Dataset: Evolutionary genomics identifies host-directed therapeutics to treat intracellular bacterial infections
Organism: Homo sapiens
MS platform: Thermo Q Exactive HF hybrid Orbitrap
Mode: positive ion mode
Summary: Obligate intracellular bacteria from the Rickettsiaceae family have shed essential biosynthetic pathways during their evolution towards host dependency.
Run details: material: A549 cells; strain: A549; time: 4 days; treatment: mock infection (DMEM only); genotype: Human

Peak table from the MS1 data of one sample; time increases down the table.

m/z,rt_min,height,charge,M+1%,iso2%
133.0992,7.18,3.4e5,-,-,-
126.0548,7.18,2.5e5,-,-,-
364.2079,7.18,2.4e5,-,-,-
465.1687,7.18,2.7e5,-,-,-
152.0566,7.19,2.2e6,-,-,-
322.0546,7.19,2.1e6,1,11,-
140.0681,7.19,9.2e5,-,-,-
118.4477,7.19,8.3e5,-,-,-
117.7259,7.19,8.1e5,-,-,-
224.2005,7.19,3.2e5,-,-,-
157.0455,7.19,2.9e5,-,-,-
251.1223,7.19,2.7e5,-,-,-
195.1572,7.19,2.7e5,-,-,-
158.0402,7.20,4.3e5,-,-,-
281.1495,7.20,3.0e5,-,-,-
93.0738,7.20,2.9e5,-,-,-
214.1052,7.20,2.6e5,-,-,-
235.1650,7.20,1.7e6,-,-,-
327.0079,7.20,4.9e5,-,-,-
306.0805,7.20,4.1e5,-,-,-
216.0948,7.20,3.4e5,-,-,-
479.2610,7.21,1.7e6,1,22,-
176.1392,7.21,1.2e6,-,-,-
283.1497,7.21,5.2e5,-,-,-
313.1214,7.21,4.7e5,-,-,-
149.0232,7.21,3.3e5,-,-,-
162.1236,7.21,3.3e5,-,-,-
237.1232,7.25,1.5e6,1,13,-
144.1019,7.25,1.0e6,-,-,-
114.0662,7.25,1.0e6,-,-,-
88.0757,7.25,5.9e5,-,-,-
175.0535,7.25,3.6e5,-,-,-
203.0315,7.25,3.1e5,-,-,-
163.0534,7.25,3.1e5,-,-,-
438.2443,7.25,3.0e5,-,-,-
306.1115,7.27,6.8e5,1,10,-
440.2598,7.27,3.1e5,-,-,-
214.1016,7.27,5.2e5,-,-,-
77.0390,7.27,3.3e5,-,-,-
344.0674,7.27,3.2e5,-,-,-
314.0086,7.27,2.5e5,-,-,-
62.0602,7.28,1.2e6,-,-,-
217.0885,7.28,4.2e5,-,-,-
182.0559,7.28,4.2e5,-,-,-
214.0800,7.28,3.5e5,-,-,-
214.0737,7.28,2.7e5,-,-,-
206.1022,7.29,1.5e6,1,10,-
469.2003,7.29,8.0e5,1,21,-
114.0913,7.29,6.0e5,-,-,-
117.1022,7.29,3.4e5,-,-,-
83.0604,7.29,3.2e5,-,-,-
467.1846,7.29,2.7e5,-,-,-
182.1023,7.29,3.0e5,-,-,-
77.0390,7.29,3.0e5,-,-,-
89.0709,7.30,8.9e5,-,-,-
401.2506,7.31,1.1e6,1,21,-
136.0617,7.32,4.4e5,-,-,-
89.0710,7.33,1.5e6,1,3,-
72.0445,7.33,5.7e5,-,-,-
116.0706,7.33,4.6e5,-,-,-
300.1917,7.33,4.5e5,1,13,-
74.0601,7.33,3.3e5,-,-,-
241.1546,7.34,1.6e6,1,12,-
114.0662,7.34,1.1e6,-,-,-
106.0863,7.34,9.6e5,-,-,-
227.0428,7.34,9.0e5,1,7,9
88.0757,7.34,7.1e5,-,-,-
189.0870,7.34,6.7e5,-,-,-
122.0811,7.34,3.5e5,-,-,-
114.0550,7.34,3.0e5,-,-,-
435.2714,7.34,2.7e5,-,-,-
313.0966,7.34,2.6e5,-,-,-
150.1175,7.35,1.8e6,1,6,-
74.0965,7.35,1.1e6,-,-,-
130.1590,7.35,5.1e5,-,-,-
211.0689,7.35,4.7e5,-,-,-
235.1110,7.35,3.5e5,-,-,-
119.0684,7.35,3.1e5,-,-,-
133.0318,7.36,1.2e6,-,-,-
104.0528,7.36,3.4e5,-,-,-
345.2243,7.36,4.5e5,-,-,-
164.9300,7.36,2.8e5,-,-,-
142.9480,7.36,2.6e5,-,-,-
138.0550,7.37,7.1e5,-,-,-
203.2231,7.37,3.4e5,1,13,-
203.0527,7.38,4.1e5,-,-,-
140.0681,7.39,6.1e5,-,-,-
147.1146,7.39,3.0e5,-,-,-
141.0659,7.39,2.8e5,-,-,-
158.1086,7.40,1.7e6,1,8,-
389.2505,7.40,4.2e5,-,-,-
80.9479,7.41,1.8e6,-,-,-
168.0995,7.41,8.6e5,-,-,-
194.0222,7.41,8.1e5,-,-,-
286.1873,7.41,2.8e5,-,-,-
513.2385,7.41,3.4e5,-,-,-
424.2530,7.43,7.1e5,1,16,-
423.2690,7.43,3.3e5,-,-,-
445.2510,7.43,2.9e5,-,-,-
218.9198,7.43,1.2e6,-,-,-
352.8976,7.43,9.5e5,-,-,-
420.8849,7.43,7.9e5,-,-,-
401.2871,7.43,6.3e5,1,26,-
202.0723,7.43,5.8e5,-,-,-
422.8819,7.43,3.1e5,-,-,-
490.8699,7.43,2.8e5,-,-,-
488.8721,7.44,6.4e5,-,-,-
256.0901,7.44,4.0e5,-,-,-
556.8595,7.44,3.9e5,-,-,-
354.8945,7.44,3.6e5,-,-,-
286.1010,7.44,3.2e5,-,-,-
80.9479,7.46,2.8e6,-,-,-
82.9449,7.46,1.0e6,-,-,-
255.0975,7.46,8.7e5,-,-,-
284.9100,7.46,7.1e5,-,-,-
839.8406,7.46,4.9e5,-,-,-
148.9352,7.46,4.5e5,-,-,-
600.8821,7.47,1.4e6,-,-,-
432.9179,7.47,1.1e6,-,-,-
635.3774,7.47,7.1e5,-,-,-
568.8927,7.47,5.5e5,-,-,-
737.8590,7.47,4.0e5,-,-,-
286.9070,7.47,3.0e5,-,-,-
771.3520,7.48,5.2e5,-,-,-
185.1147,7.48,1.3e6,-,-,-
157.0835,7.48,7.2e5,-,-,-
199.9906,7.48,3.3e5,-,-,-
624.8468,7.48,2.8e5,-,-,-
105.0423,7.49,2.3e6,-,-,-
341.1390,7.49,1.9e6,-,-,-
703.3648,7.49,7.2e5,-,-,-
90.7299,7.49,6.4e5,-,-,-
73.7333,7.49,5.3e5,-,-,-
90.7318,7.49,4.3e5,-,-,-
73.7347,7.49,4.0e5,-,-,-
245.0823,7.49,4.0e5,-,-,-
335.1252,7.49,3.2e5,-,-,-
668.8697,7.50,2.7e6,-,-,-
304.0588,7.50,2.6e6,-,-,-
218.1514,7.50,2.5e6,1,17,-
736.8569,7.50,2.2e6,-,-,-
804.8442,7.50,2.1e6,-,-,-
277.0978,7.50,7.4e5,-,-,-
669.3710,7.50,6.7e5,-,-,-
737.3582,7.50,5.0e5,-,-,-
107.7265,7.50,4.8e5,-,-,-
62.9864,7.50,4.1e5,-,-,-
107.7288,7.50,3.6e5,-,-,-
70.5404,7.50,3.1e5,-,-,-
840.8419,7.50,2.9e5,-,-,-
227.9154,7.50,2.8e5,-,-,-
302.6551,7.50,5.1e5,-,-,-
214.0774,7.50,2.9e5,-,-,-
872.8314,7.52,1.0e6,1,15,-
771.8537,7.52,7.5e5,1,34,-
158.9567,7.52,7.3e5,-,-,-
362.8997,7.52,4.7e5,-,-,-
226.8898,7.53,8.1e5,-,-,-
805.3458,7.53,5.7e5,-,-,-
216.1359,7.53,3.1e5,-,-,-
669.8716,7.53,3.1e5,-,-,-
226.9619,7.53,1.5e6,-,-,-
294.9581,7.53,3.1e5,-,-,-
601.3836,7.53,2.7e5,-,-,-
226.9646,7.54,2.4e6,-,-,-
372.0462,7.54,1.2e6,-,-,-
226.9684,7.54,9.4e5,-,-,-
158.9717,7.54,7.8e5,-,-,-
300.1163,7.54,6.8e5,-,-,-
248.1494,7.54,4.1e5,-,-,-
305.0622,7.54,3.5e5,-,-,-
873.3324,7.54,4.3e5,-,-,-
839.3392,7.54,4.1e5,-,-,-
259.1779,7.55,4.7e5,-,-,-
227.0165,7.56,5.0e5,-,-,-
100.0756,7.59,1.6e6,-,-,-
298.0966,7.59,5.7e5,-,-,-
163.0794,7.60,9.6e5,-,-,-
90.9925,7.60,8.0e5,-,-,-
207.0431,7.60,7.2e5,-,-,-
477.9895,7.60,3.5e5,-,-,-
135.0028,7.60,3.2e5,-,-,-
545.9768,7.60,2.9e5,-,-,-
99.2896,7.60,2.7e5,-,-,-
145.0495,7.60,3.1e5,-,-,-
220.1672,7.61,2.6e5,-,-,-
274.0271,7.62,2.4e6,-,-,-
342.0147,7.62,2.1e6,1,8,-
130.0499,7.62,9.0e5,-,-,-
116.0706,7.62,7.8e5,-,-,-
410.0019,7.63,7.0e5,-,-,-
184.0581,7.63,4.7e5,-,-,-
84.0444,7.64,6.2e5,-,-,-
90.9799,7.70,1.5e6,-,-,-
226.0449,7.70,7.5e5,-,-,-
182.0812,7.70,6.4e5,-,-,-
227.0160,7.70,5.3e5,-,-,-
362.0196,7.70,3.2e5,-,-,-
65.0129,7.71,3.7e5,-,-,-
72.0808,7.71,3.7e5,-,-,-
226.9722,7.72,4.2e5,-,-,-
90.9926,7.74,5.4e5,-,-,-
139.0978,7.76,2.7e6,-,-,-
226.9645,7.76,1.7e6,-,-,-
90.9807,7.76,1.3e6,-,-,-
146.1175,7.76,1.0e6,-,-,-
171.0990,7.76,2.7e5,-,-,-
90.9614,7.77,6.4e5,-,-,-
64.0066,7.77,2.6e5,-,-,-
226.9303,7.78,3.8e5,-,-,-
771.3516,7.78,3.1e5,-,-,-
294.9315,7.79,4.7e5,-,-,-
162.1041,7.79,2.8e5,-,-,-
170.1003,7.80,5.5e5,-,-,-
203.1389,7.80,5.2e5,-,-,-
132.0031,7.81,2.8e6,-,-,-
162.0501,7.81,1.7e6,-,-,-
300.1204,7.81,5.9e5,-,-,-
70.0651,7.81,4.0e5,-,-,-
302.1109,7.82,1.1e6,1,17,-
233.1494,7.82,3.4e5,-,-,-
322.1024,7.82,1.6e6,-,-,-
126.1364,7.82,1.1e6,-,-,-
324.0927,7.82,1.0e6,-,-,-
392.0802,7.82,6.6e5,-,-,-
228.0217,7.82,6.3e5,-,-,-
390.0897,7.82,4.6e5,-,-,-
227.0116,7.82,4.4e5,-,-,-
460.0677,7.82,3.8e5,-,-,-
308.0866,7.82,3.7e5,-,-,-
280.1289,7.83,1.0e6,-,-,-
157.0834,7.83,6.0e5,-,-,-
162.1057,7.83,4.3e5,-,-,-
242.1577,7.84,2.7e5,-,-,-
233.0872,7.84,4.4e5,-,-,-
162.1232,7.84,3.0e5,-,-,-
174.0137,7.85,6.6e5,-,-,-
252.0823,7.85,5.4e5,-,-,-
296.0092,7.85,5.1e5,-,-,-
237.9731,7.85,3.6e5,-,-,-
119.0896,7.85,2.6e5,-,-,-
273.0554,7.86,6.1e5,-,-,-
158.9569,7.86,5.0e5,-,-,-
226.9305,7.86,3.9e5,-,-,-
229.1546,7.87,1.4e6,1,16,-
262.1283,7.87,9.9e5,-,-,-
241.1545,7.87,2.0e6,-,-,-
187.1131,7.87,1.1e6,-,-,-
169.9857,7.87,1.0e6,-,-,-
252.0772,7.87,8.8e5,-,-,-
163.1094,7.87,4.5e5,-,-,-
305.9606,7.87,4.4e5,-,-,-
87.0440,7.87,3.6e5,-,-,-
178.0861,7.87,3.3e5,-,-,-
80.1310,7.87,2.9e5,-,-,-
144.1019,7.88,1.1e6,-,-,-
189.1233,7.88,1.1e6,-,-,-
72.0808,7.88,8.9e5,-,-,-
165.9908,7.88,7.9e5,-,-,-
126.0219,7.88,7.8e5,-,-,-
203.0526,7.88,6.1e5,-,-,-
242.0009,7.88,6.0e5,-,-,-
225.0346,7.88,5.1e5,-,-,-
148.0038,7.88,5.0e5,-,-,-
309.9884,7.88,4.8e5,-,-,-
215.1390,7.88,4.6e5,-,-,-
90.9932,7.88,3.8e5,-,-,-
220.0192,7.88,3.6e5,-,-,-
86.0600,7.88,3.5e5,-,-,-
179.0450,7.88,2.6e5,-,-,-
341.0429,7.88,2.6e5,-,-,-
104.0706,7.89,1.7e6,-,-,-
811.3913,7.89,1.4e6,1,47,14
485.1776,7.89,6.1e5,-,-,-
230.0956,7.89,4.5e5,-,-,-
298.0249,7.89,4.2e5,-,-,-
271.0399,7.89,4.0e5,-,-,-
519.1712,7.89,4.0e5,-,-,-
301.9655,7.89,3.9e5,-,-,-
263.0976,7.89,3.5e5,-,-,-
331.0849,7.89,3.3e5,-,-,-
377.9758,7.89,3.0e5,-,-,-
373.9477,7.89,3.0e5,-,-,-
789.4089,7.89,2.8e5,-,-,-
879.3783,7.89,2.6e5,-,-,-
211.1052,7.89,2.5e5,-,-,-
162.1495,7.90,2.5e5,-,-,-
219.1337,7.91,1.1e6,-,-,-
417.1904,7.91,9.5e5,2,40,-
70.0652,7.91,5.7e5,-,-,-
451.1842,7.91,4.1e5,-,-,-
379.1525,7.91,3.2e5,2,26,-
413.1462,7.91,3.1e5,2,59,-
162.1057,7.91,5.8e5,-,-,-
122.0811,7.92,1.9e6,-,-,-
424.2529,7.92,6.8e5,-,-,-
368.1616,7.92,3.1e5,-,-,-
294.9315,7.92,3.0e5,-,-,-
187.1077,7.93,2.0e6,1,10,-
294.1446,7.93,3.2e5,-,-,-
220.1002,7.93,2.4e5,-,-,-
243.0950,7.94,5.8e5,-,-,-
448.6647,7.94,3.1e5,-,-,-
77.0389,7.94,2.7e5,-,-,-
414.6709,7.95,4.9e5,2,42,-
403.6802,7.95,3.8e5,2,46,-
214.0800,7.96,5.6e5,-,-,-
114.0662,7.96,1.0e6,-,-,-
219.0715,7.96,3.8e5,-,-,-
74.0964,7.97,9.9e5,-,-,-
102.1277,7.97,6.2e5,-,-,-
118.0862,7.98,2.3e6,-,-,-
249.0538,7.98,1.5e6,1,11,-
132.1018,7.98,8.9e5,-,-,-
213.1233,7.98,8.3e5,1,11,-
144.9821,7.98,5.4e5,-,-,-
244.9796,7.98,5.3e5,-,-,-
139.0978,7.98,3.3e5,-,-,-
747.9411,7.98,2.9e5,2,70,-
420.8846,7.98,2.6e5,-,-,-
222.9976,7.98,1.1e6,1,6,-
61.0398,7.98,6.1e5,-,-,-
218.0423,7.98,4.3e5,-,-,-
332.1813,7.98,3.5e5,-,-,-
316.1865,7.98,2.9e5,-,-,-
247.1399,7.99,4.5e5,-,-,-
266.9614,7.99,2.8e5,-,-,-
214.0996,8.00,4.9e5,-,-,-
198.0889,8.00,4.6e5,-,-,-
98.9842,8.00,3.9e5,-,-,-
216.0944,8.00,3.4e5,-,-,-
587.2557,8.00,7.6e5,2,48,-
282.1422,8.00,7.0e5,1,12,-
181.0082,8.00,2.5e5,-,-,-
593.3634,8.01,6.0e5,2,62,-
362.1918,8.01,3.8e5,1,15,-
146.9803,8.01,2.6e5,-,-,-
261.1444,8.02,2.5e6,1,12,-
283.0697,8.02,2.0e6,1,7,6
114.0662,8.02,1.6e6,-,-,-
184.0580,8.02,7.2e5,-,-,-
564.8168,8.02,4.5e5,2,60,-
86.0964,8.02,3.6e5,-,-,-
351.0570,8.02,3.0e5,-,-,-
168.0742,8.02,2.5e5,-,-,-
228.0976,8.03,3.9e5,-,-,-
100.0757,8.04,2.0e6,-,-,-
303.1450,8.04,7.1e5,1,19,-
90.9767,8.05,1.6e6,-,-,-
328.1536,8.05,2.5e5,-,-,-
280.1288,8.05,6.4e5,1,14,-
269.9935,8.05,4.1e5,-,-,-
263.0977,8.05,3.7e5,-,-,-
160.0967,8.05,3.3e5,-,-,-
269.1240,8.05,2.8e5,-,-,-
134.0188,8.06,1.6e6,-,-,-
61.0398,8.06,7.8e5,-,-,-
169.0970,8.06,7.3e5,1,9,-
202.0062,8.06,2.9e5,-,-,-
304.1137,8.06,2.6e5,-,-,-
176.0406,8.07,1.6e6,-,-,-
72.0444,8.07,1.2e6,-,-,-
236.1632,8.07,5.8e5,2,24,-
155.0557,8.07,2.5e5,-,-,-
285.1280,8.07,1.9e6,-,-,-
170.0326,8.07,1.3e6,-,-,-
288.1664,8.07,9.6e5,1,16,-
366.1286,8.07,4.6e5,-,-,-
307.1097,8.07,4.5e5,-,-,-
114.0662,8.08,2.4e6,1,6,-
135.0956,8.08,2.1e6,-,-,-
344.1466,8.08,1.9e6,1,12,-
247.1287,8.08,1.4e6,-,-,-
366.2275,8.08,9.4e5,2,38,-
189.1233,8.08,7.8e5,-,-,-
132.5041,8.08,3.4e5,-,-,-
211.1052,8.08,3.1e5,-,-,-
290.0891,8.08,2.9e5,-,-,-
131.6512,8.08,2.9e5,-,-,-
72.0560,8.08,2.6e5,-,-,-
237.0902,8.09,4.1e5,-,-,-
497.3170,8.09,2.5e5,-,-,-
283.1281,8.09,3.9e5,-,-,-
401.2273,8.09,2.6e5,-,-,-
260.1604,8.10,1.8e6,1,12,-
306.1559,8.10,1.5e6,-,-,-
94.0708,8.10,1.5e6,-,-,-
282.1422,8.10,1.1e6,-,-,-
359.2035,8.10,9.4e5,-,-,-
134.1002,8.10,7.7e5,-,-,-
492.2598,8.10,6.9e5,2,42,-
217.1293,8.10,6.8e5,-,-,-
373.2808,8.10,4.5e5,-,-,-
362.1153,8.10,3.8e5,-,-,-
293.0823,8.10,3.3e5,-,-,-
228.0686,8.10,2.5e5,-,-,-
187.1076,8.11,2.5e6,1,11,-
205.1182,8.11,2.1e6,-,-,-
92.0675,8.11,1.2e6,-,-,-
227.1000,8.11,9.1e5,-,-,-
